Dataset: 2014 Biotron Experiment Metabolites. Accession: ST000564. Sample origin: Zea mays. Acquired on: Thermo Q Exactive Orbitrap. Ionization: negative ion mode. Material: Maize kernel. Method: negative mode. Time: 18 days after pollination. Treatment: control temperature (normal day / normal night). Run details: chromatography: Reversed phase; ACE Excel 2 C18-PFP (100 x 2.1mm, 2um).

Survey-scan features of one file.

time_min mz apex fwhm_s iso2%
0.68 538.889 1.4e5 1 -
0.68 354.904 1.2e5 2 -
0.68 286.905 1.1e5 2 -
0.68 110.943 1.1e5 2 -
0.68 471.902 9.3e4 2 -
0.68 556.886 9.2e4 1 -
0.68 303.911 8.9e4 2 -
0.68 192.889 8.1e4 2 -
0.68 102.911 6.3e4 1 -
0.68 112.940 6.0e4 2 -
0.68 362.886 4.9e4 2 -
0.69 240.924 2.7e5 2 -
0.69 378.914 2.5e5 2 -
0.69 198.923 2.4e5 4 -
0.69 508.867 2.4e5 1 -
0.69 554.862 2.3e5 1 -
0.69 299.022 2.1e5 1 -
0.69 200.919 1.5e5 4 -
0.69 301.019 1.2e5 1 -
0.69 414.881 1.1e5 1 -
0.69 202.918 9.5e4 5 -
0.69 232.911 8.0e4 1 -
0.69 444.877 7.6e4 1 -
0.69 303.018 7.1e4 1 -
0.69 308.912 7.1e4 2 -
0.69 372.897 6.7e4 2 -
0.69 238.908 6.7e4 2 -
0.69 189.931 5.3e4 3 -
0.69 398.905 4.9e4 4 -
0.69 524.842 3.5e5 1 49
0.69 608.805 2.1e5 1 60
0.69 592.830 1.5e5 1 -
0.69 324.885 1.4e5 2 -
0.69 456.857 9.6e4 1 -
0.69 343.040 9.2e4 2 -
0.69 462.875 7.4e4 1 -
0.69 540.980 7.0e4 1 -
0.69 316.872 5.9e4 1 -
0.69 630.798 5.7e4 1 -
0.69 400.833 5.2e4 1 -
0.69 366.858 4.9e4 1 -
0.69 416.880 4.6e4 2 -
0.69 418.900 4.3e4 2 -
0.69 546.837 4.3e4 2 -
0.70 478.850 2.4e5 2 38
0.70 258.917 2.0e5 3 -
0.70 562.812 1.8e5 2 38
0.70 348.895 1.6e5 3 -
0.70 646.772 1.3e5 2 -
0.70 342.878 1.3e5 2 -
0.70 414.857 1.2e5 2 -
0.70 692.765 1.2e5 1 -
0.70 384.863 1.0e5 2 -
0.70 468.823 9.5e4 2 -
0.70 510.961 9.4e4 2 -
0.70 408.847 8.8e4 2 -
0.70 694.764 8.6e4 1 -
0.70 358.851 7.4e4 2 -
0.70 300.901 7.4e4 2 -
0.70 648.771 7.0e4 2 -
0.70 427.001 6.6e4 2 -
0.70 776.725 6.1e4 2 -
0.70 330.896 5.3e4 2 -
0.70 174.948 4.8e4 3 -
0.70 470.823 4.6e4 1 -
0.70 274.890 4.3e4 2 -
0.70 594.923 4.3e4 2 -
0.70 498.819 3.8e4 1 -
0.70 584.802 3.8e4 1 -
0.70 552.785 3.8e4 1 -
0.71 578.785 4.0e5 2 46
0.71 126.944 3.1e5 6 -
0.71 662.746 2.9e5 2 57
0.71 294.867 2.1e5 3 -
0.71 264.934 1.9e5 3 -
0.71 746.709 1.8e5 2 71
0.71 516.818 1.4e5 2 -
0.71 344.890 1.3e5 3 -
0.71 426.840 1.2e5 2 -
0.71 830.672 1.1e5 2 -
0.71 432.857 1.0e5 3 -
0.71 472.842 9.3e4 2 -
0.71 730.734 9.2e4 2 -
0.71 832.668 8.6e4 1 -
0.71 600.777 8.5e4 2 -
0.71 510.800 8.1e4 2 -
0.71 278.893 7.6e4 2 -
0.71 362.854 7.3e4 3 -
0.71 442.812 7.2e4 2 -
0.71 814.696 6.1e4 2 -
0.71 916.629 5.5e4 1 -
0.71 732.732 5.2e4 1 -
0.71 816.695 4.8e4 1 -
0.71 338.856 4.6e4 3 -
0.71 666.743 4.4e4 2 -
0.71 518.815 4.1e4 2 -
0.71 898.655 4.1e4 1 -
0.71 582.781 3.9e4 2 -
0.71 256.910 3.6e4 2 -
0.71 446.816 3.4e4 2 -
